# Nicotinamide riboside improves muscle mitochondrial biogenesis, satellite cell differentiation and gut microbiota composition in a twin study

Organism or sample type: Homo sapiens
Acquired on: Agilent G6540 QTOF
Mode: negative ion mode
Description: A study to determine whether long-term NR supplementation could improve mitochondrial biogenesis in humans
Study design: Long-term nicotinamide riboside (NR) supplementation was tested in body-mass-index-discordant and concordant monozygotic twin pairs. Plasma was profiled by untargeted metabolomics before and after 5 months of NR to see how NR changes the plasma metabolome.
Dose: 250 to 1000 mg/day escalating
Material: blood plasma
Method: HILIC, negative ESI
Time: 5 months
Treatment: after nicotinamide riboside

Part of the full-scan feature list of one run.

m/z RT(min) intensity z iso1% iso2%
973.010 1.66 1.0e3 - - -
470.990 1.67 1.3e3 - - -
600.998 1.67 1.3e3 - - -
476.995 1.67 1.3e3 - - -
528.995 1.67 1.2e3 - - -
478.995 1.67 1.2e3 - - -
869.015 1.67 9.9e2 - - -
777.004 1.67 9.7e2 - - -
428.996 1.68 1.3e3 - - -
643.000 1.68 1.2e3 - - -
338.997 1.68 1.2e3 - - -
560.999 1.68 1.1e3 - - -
532.995 1.69 1.4e3 - - -
403.000 1.69 1.3e3 - - -
296.998 1.69 1.2e3 - - -
362.993 1.69 1.1e3 - - -
352.992 1.69 9.9e2 - - -
372.991 1.70 1.2e3 - - -
291.084 1.70 1.1e3 - - -
302.990 1.71 1.3e3 - - -
725.003 1.71 1.1e3 - - -
576.996 1.71 1.0e3 - - -
757.002 1.71 9.9e2 - - -
344.986 1.72 1.5e3 - - -
294.986 1.72 1.4e3 - - -
486.994 1.72 1.0e3 - - -
272.996 1.72 9.7e2 - - -
291.004 1.72 9.7e2 - - -
554.994 1.73 1.3e3 - - -
562.999 1.73 1.2e3 - - -
366.995 1.73 1.2e3 - - -
240.991 1.73 1.2e3 - - -
795.006 1.73 1.1e3 - - -
476.278 1.73 1.1e3 - - -
660.999 1.73 1.1e3 - - -
803.008 1.73 1.0e3 - - -
256.990 1.73 1.0e3 - - -
506.989 1.73 1.0e3 - - -
781.002 1.73 9.7e2 - - -
448.995 1.74 1.4e3 - - -
364.990 1.74 1.3e3 - - -
474.997 1.74 1.2e3 - - -
306.992 1.74 1.0e3 - - -
648.998 1.75 1.1e3 - - -
679.008 1.75 1.1e3 - - -
635.001 1.75 1.1e3 - - -
651.000 1.75 1.1e3 - - -
426.991 1.76 1.5e3 - - -
454.994 1.76 1.2e3 - - -
765.002 1.76 1.2e3 - - -
711.006 1.76 1.1e3 - - -
342.993 1.76 1.0e3 - - -
445.000 1.76 9.9e2 - - -
688.999 1.76 9.8e2 - - -
332.999 1.77 1.4e3 - - -
256.986 1.77 1.4e3 - - -
485.001 1.77 1.3e3 - - -
565.000 1.77 1.2e3 - - -
554.999 1.77 1.2e3 - - -
412.993 1.78 1.3e3 - - -
644.997 1.78 1.3e3 - - -
703.000 1.78 1.1e3 - - -
620.997 1.78 1.0e3 - - -
368.990 1.79 1.4e3 - - -
404.996 1.79 1.2e3 - - -
334.988 1.79 1.1e3 - - -
809.004 1.79 1.1e3 - - -
370.998 1.80 1.3e3 - - -
566.993 1.80 1.2e3 - - -
659.002 1.80 1.2e3 - - -
749.002 1.80 1.2e3 - - -
684.999 1.80 1.1e3 - - -
506.996 1.80 1.0e3 - - -
236.980 1.80 9.9e2 - - -
480.995 1.81 1.5e3 - - -
490.992 1.81 1.3e3 - - -
668.999 1.81 1.1e3 - - -
524.997 1.81 1.1e3 - - -
342.986 1.81 1.1e3 - - -
288.994 1.81 1.1e3 - - -
224.998 1.81 1.0e3 - - -
388.995 1.82 1.3e3 - - -
332.995 1.82 1.2e3 - - -
486.992 1.82 1.0e3 - - -
468.996 1.83 1.4e3 - - -
498.997 1.83 1.2e3 - - -
410.992 1.83 1.2e3 - - -
496.992 1.83 1.1e3 - - -
286.988 1.83 1.1e3 - - -
753.001 1.83 1.1e3 - - -
478.998 1.83 1.0e3 - - -
575.002 1.83 1.0e3 - - -
420.993 1.84 1.6e3 - - -
516.997 1.84 1.2e3 - - -
304.990 1.84 1.1e3 - - -
765.007 1.84 1.0e3 - - -
582.996 1.85 1.3e3 - - -
258.998 1.85 1.3e3 - - -
340.999 1.85 1.3e3 - - -
737.001 1.85 1.2e3 - - -
713.001 1.85 1.2e3 1 54 -
624.998 1.85 1.1e3 - - -
490.996 1.86 1.4e3 - - -
476.991 1.86 1.2e3 - - -
280.989 1.86 1.1e3 - - -
494.990 1.86 1.0e3 - - -
622.997 1.86 1.0e3 - - -
849.004 1.86 1.0e3 - - -
478.992 1.86 9.9e2 - - -
296.997 1.87 1.3e3 - - -
338.998 1.87 1.2e3 - - -
446.997 1.87 1.2e3 - - -
528.999 1.87 1.2e3 - - -
360.993 1.87 9.7e2 - - -
508.993 1.88 1.4e3 - - -
312.992 1.88 1.3e3 - - -
688.999 1.88 1.1e3 - - -
562.994 1.88 1.1e3 - - -
643.007 1.88 1.0e3 - - -
282.997 1.88 9.8e2 - - -
298.995 1.88 9.7e2 - - -
470.992 1.89 1.2e3 - - -
578.998 1.89 1.1e3 - - -
328.991 1.89 1.0e3 - - -
733.000 1.89 1.0e3 - - -
975.010 1.89 9.7e2 - - -
566.998 1.90 1.4e3 - - -
432.995 1.90 1.4e3 - - -
536.999 1.90 1.3e3 - - -
366.992 1.90 1.3e3 - - -
664.996 1.90 1.3e3 - - -
550.997 1.90 1.2e3 - - -
518.997 1.90 1.2e3 - - -
542.997 1.90 1.1e3 - - -
498.262 1.90 1.1e3 - - -
835.011 1.90 1.0e3 - - -
879.005 1.90 9.8e2 - - -
811.010 1.90 9.6e2 - - -
226.993 1.91 1.5e3 - - -
334.993 1.91 1.3e3 - - -
486.996 1.91 1.3e3 - - -
250.995 1.91 1.2e3 - - -
594.992 1.91 1.2e3 - - -
290.995 1.91 1.2e3 - - -
352.994 1.91 1.1e3 - - -
734.998 1.91 1.1e3 - - -
697.001 1.91 1.1e3 - - -
119.036 1.91 1.1e3 - - -
392.986 1.91 1.0e3 - - -
336.991 1.92 1.4e3 - - -
568.996 1.92 1.3e3 - - -
747.003 1.92 1.1e3 - - -
316.994 1.92 1.0e3 - - -
394.992 1.92 9.7e2 - - -
462.995 1.93 1.3e3 - - -
577.002 1.93 1.2e3 - - -
678.999 1.93 1.1e3 - - -
514.994 1.93 1.1e3 - - -
590.991 1.93 1.0e3 - - -
546.997 1.94 1.6e3 - - -
544.991 1.94 1.2e3 - - -
638.992 1.94 1.2e3 - - -
570.997 1.94 1.1e3 - - -
663.000 1.94 1.1e3 - - -
661.002 1.94 1.1e3 - - -
442.989 1.94 1.0e3 - - -
452.993 1.95 1.2e3 - - -
392.992 1.95 1.1e3 - - -
254.992 1.95 1.1e3 - - -
608.994 1.95 1.0e3 - - -
494.992 1.95 1.0e3 - - -
792.995 1.95 1.0e3 - - -
454.997 1.96 1.4e3 - - -
466.999 1.96 1.3e3 - - -
705.002 1.96 1.2e3 - - -
682.994 1.96 1.1e3 - - -
684.990 1.96 1.0e3 - - -
238.997 1.96 1.0e3 - - -
378.992 1.97 1.2e3 - - -
432.999 1.97 1.2e3 - - -
670.995 1.97 1.1e3 - - -
650.992 1.97 1.1e3 - - -
763.003 1.97 1.0e3 - - -
610.994 1.97 9.7e2 - - -
377.097 1.97 9.7e2 - - -
416.997 1.99 1.4e3 - - -
530.997 1.99 1.4e3 - - -
420.993 1.99 1.2e3 - - -
344.988 2.00 1.5e3 - - -
476.996 2.00 1.3e3 - - -
548.996 2.00 1.2e3 - - -
360.997 2.00 1.1e3 - - -
669.000 2.00 1.1e3 - - -
759.002 2.00 1.0e3 - - -
786.999 2.00 1.0e3 - - -
354.992 2.01 1.3e3 - - -
398.994 2.01 1.2e3 - - -
488.999 2.01 1.1e3 - - -
722.995 2.01 1.1e3 - - -
496.998 2.01 1.0e3 - - -
576.994 2.01 1.0e3 - - -
562.997 2.02 1.3e3 - - -
157.036 2.02 1.3e3 - - -
410.996 2.02 1.3e3 - - -
340.994 2.02 1.1e3 - - -
259.001 2.02 9.9e2 - - -
656.999 2.03 1.3e3 - - -
402.997 2.03 1.2e3 - - -
342.988 2.03 1.2e3 - - -
755.001 2.03 1.0e3 - - -
256.989 2.04 1.2e3 - - -
801.011 2.04 1.1e3 - - -
364.995 2.04 1.0e3 - - -
819.009 2.04 1.0e3 1 52 -
388.994 2.05 1.3e3 - - -
240.991 2.05 1.0e3 - - -
446.995 2.05 1.0e3 - - -
428.991 2.05 9.8e2 - - -
898.999 2.05 9.7e2 - - -
604.998 2.06 1.3e3 - - -
847.007 2.06 1.0e3 - - -
396.993 2.07 1.3e3 - - -
412.993 2.07 1.2e3 - - -
542.998 2.07 1.1e3 - - -
228.991 2.07 9.6e2 - - -
710.995 2.07 9.6e2 - - -
414.993 2.08 1.4e3 - - -
526.996 2.08 1.3e3 - - -
478.995 2.08 1.2e3 - - -
685.003 2.08 1.1e3 - - -
320.996 2.08 1.1e3 - - -
360.993 2.08 1.0e3 - - -
633.001 2.09 1.0e3 - - -
677.000 2.09 1.0e3 - - -
564.992 2.09 1.0e3 - - -
650.994 2.09 9.7e2 - - -
558.997 2.10 1.3e3 - - -
446.999 2.10 1.2e3 - - -
799.009 2.10 1.0e3 - - -
867.001 2.10 1.0e3 - - -
883.003 2.10 1.0e3 - - -
785.001 2.10 1.0e3 - - -
368.989 2.11 1.5e3 - - -
444.995 2.11 1.3e3 - - -
620.995 2.11 1.1e3 - - -
508.999 2.11 1.1e3 - - -
336.992 2.11 9.5e2 - - -
256.985 2.12 1.5e3 - - -
370.995 2.12 1.2e3 - - -
751.002 2.12 1.2e3 - - -
262.993 2.12 1.1e3 - - -
771.004 2.12 1.0e3 - - -
593.002 2.12 1.0e3 - - -
777.000 2.12 9.6e2 - - -
372.994 2.13 1.2e3 - - -
474.992 2.13 1.2e3 - - -
258.997 2.13 1.0e3 - - -
734.998 2.13 9.8e2 - - -
587.001 2.14 1.3e3 - - -
384.989 2.14 1.1e3 - - -
540.997 2.14 1.1e3 - - -
577.005 2.14 1.1e3 - - -
430.995 2.15 1.4e3 - - -
644.997 2.15 1.3e3 - - -
502.996 2.15 1.2e3 - - -
694.998 2.15 1.2e3 - - -
715.000 2.15 1.1e3 - - -
388.999 2.15 1.1e3 - - -
304.998 2.15 9.9e2 - - -
364.988 2.16 1.4e3 - - -
684.997 2.16 1.3e3 - - -
284.996 2.16 1.2e3 - - -
486.995 2.17 1.4e3 - - -
454.995 2.17 1.4e3 - - -
596.998 2.17 1.2e3 - - -
448.995 2.17 1.2e3 - - -
330.994 2.17 1.2e3 - - -
480.995 2.17 1.1e3 - - -
757.000 2.17 1.1e3 - - -
741.000 2.17 1.0e3 - - -
625.003 2.17 9.9e2 - - -
594.997 2.18 1.2e3 - - -
512.995 2.18 1.2e3 - - -
855.009 2.18 9.7e2 - - -
584.997 2.19 1.3e3 - - -
638.996 2.19 1.3e3 - - -
388.992 2.19 1.2e3 - - -
420.994 2.19 1.2e3 - - -
380.991 2.19 9.5e2 - - -
396.989 2.20 1.3e3 - - -
312.991 2.20 1.3e3 - - -
611.002 2.20 1.2e3 - - -
332.996 2.20 1.2e3 - - -
256.987 2.20 1.2e3 - - -
444.991 2.21 1.3e3 - - -
341.000 2.21 1.3e3 - - -
342.986 2.21 1.1e3 - - -
467.000 2.21 1.1e3 - - -
794.999 2.21 9.7e2 - - -
773.001 2.21 9.7e2 - - -
362.992 2.22 1.4e3 - - -
338.995 2.22 1.3e3 - - -
690.993 2.22 1.2e3 - - -
548.999 2.23 1.5e3 - - -
531.000 2.23 1.3e3 - - -
633.003 2.23 1.2e3 - - -
274.992 2.23 1.1e3 - - -
372.988 2.23 1.1e3 - - -
414.998 2.23 1.0e3 - - -
861.005 2.23 9.6e2 - - -
384.995 2.24 1.4e3 - - -
692.996 2.24 1.1e3 - - -
230.988 2.24 1.0e3 - - -
446.992 2.25 1.3e3 - - -
540.993 2.25 1.1e3 - - -
776.999 2.25 1.0e3 - - -
562.992 2.25 1.0e3 - - -
470.994 2.26 1.5e3 - - -
496.991 2.26 1.2e3 - - -
705.000 2.26 1.1e3 - - -
604.993 2.26 1.0e3 - - -
240.991 2.26 1.0e3 - - -
576.997 2.27 1.1e3 - - -
554.994 2.27 1.1e3 - - -
582.991 2.28 1.5e3 - - -
240.988 2.28 1.1e3 - - -
366.998 2.28 1.0e3 - - -
761.002 2.28 9.9e2 - - -
603.001 2.28 9.9e2 - - -
380.997 2.29 1.3e3 - - -
450.991 2.29 1.2e3 - - -
480.993 2.29 1.1e3 - - -
560.992 2.29 1.1e3 - - -
662.992 2.29 1.0e3 - - -
417.000 2.29 9.9e2 - - -
526.994 2.29 9.5e2 - - -
506.994 2.30 1.3e3 - - -
759.004 2.30 1.1e3 - - -
651.000 2.30 1.1e3 - - -
286.988 2.30 1.1e3 - - -
632.998 2.31 1.2e3 1 42 -
809.000 2.31 1.0e3 - - -
789.003 2.32 1.2e3 - - -
558.991 2.32 1.1e3 - - -
696.998 2.32 1.0e3 - - -
736.999 2.32 9.6e2 - - -
358.991 2.33 1.5e3 - - -
666.998 2.33 1.1e3 - - -
819.004 2.33 1.0e3 - - -
707.000 2.33 1.0e3 - - -
384.996 2.34 1.3e3 - - -
606.997 2.34 1.2e3 - - -
677.002 2.34 1.1e3 - - -
348.995 2.35 1.3e3 - - -
378.996 2.35 1.2e3 - - -
587.004 2.35 1.2e3 - - -
803.001 2.36 9.8e2 - - -
577.003 2.37 1.2e3 - - -
529.001 2.37 9.8e2 - - -
259.000 2.38 1.4e3 - - -
604.998 2.38 1.2e3 - - -
274.995 2.38 1.1e3 - - -
380.988 2.38 1.0e3 - - -
368.988 2.39 1.4e3 - - -
342.988 2.39 1.2e3 - - -
713.010 2.39 1.0e3 - - -
496.995 2.40 1.0e3 - - -
320.997 2.41 1.3e3 - - -
352.989 2.41 1.2e3 - - -
528.992 2.41 1.1e3 - - -
524.987 2.41 1.1e3 - - -
613.000 2.42 1.3e3 - - -
256.988 2.42 1.2e3 - - -
721.000 2.42 1.1e3 - - -
621.003 2.44 1.1e3 - - -
442.998 2.45 1.3e3 - - -
769.002 2.45 1.2e3 - - -
558.997 2.45 1.2e3 - - -
262.994 2.45 1.2e3 - - -
542.997 2.45 1.2e3 - - -
592.995 2.45 1.2e3 - - -
921.007 2.45 1.1e3 - - -
292.988 2.45 1.0e3 - - -
482.995 2.46 1.5e3 - - -
831.000 2.46 1.0e3 - - -
590.997 2.47 1.3e3 - - -
609.002 2.47 1.2e3 - - -
669.005 2.47 1.1e3 - - -
654.997 2.47 1.1e3 - - -
633.005 2.47 1.1e3 - - -
711.003 2.47 1.0e3 1 57 83
252.991 2.47 9.9e2 - - -
544.998 2.48 1.5e3 - - -
398.993 2.48 1.4e3 - - -
488.994 2.48 1.4e3 - - -
615.000 2.48 1.3e3 - - -
625.000 2.48 1.2e3 - - -
412.994 2.48 1.2e3 - - -
360.996 2.48 1.1e3 - - -
737.002 2.48 1.1e3 - - -
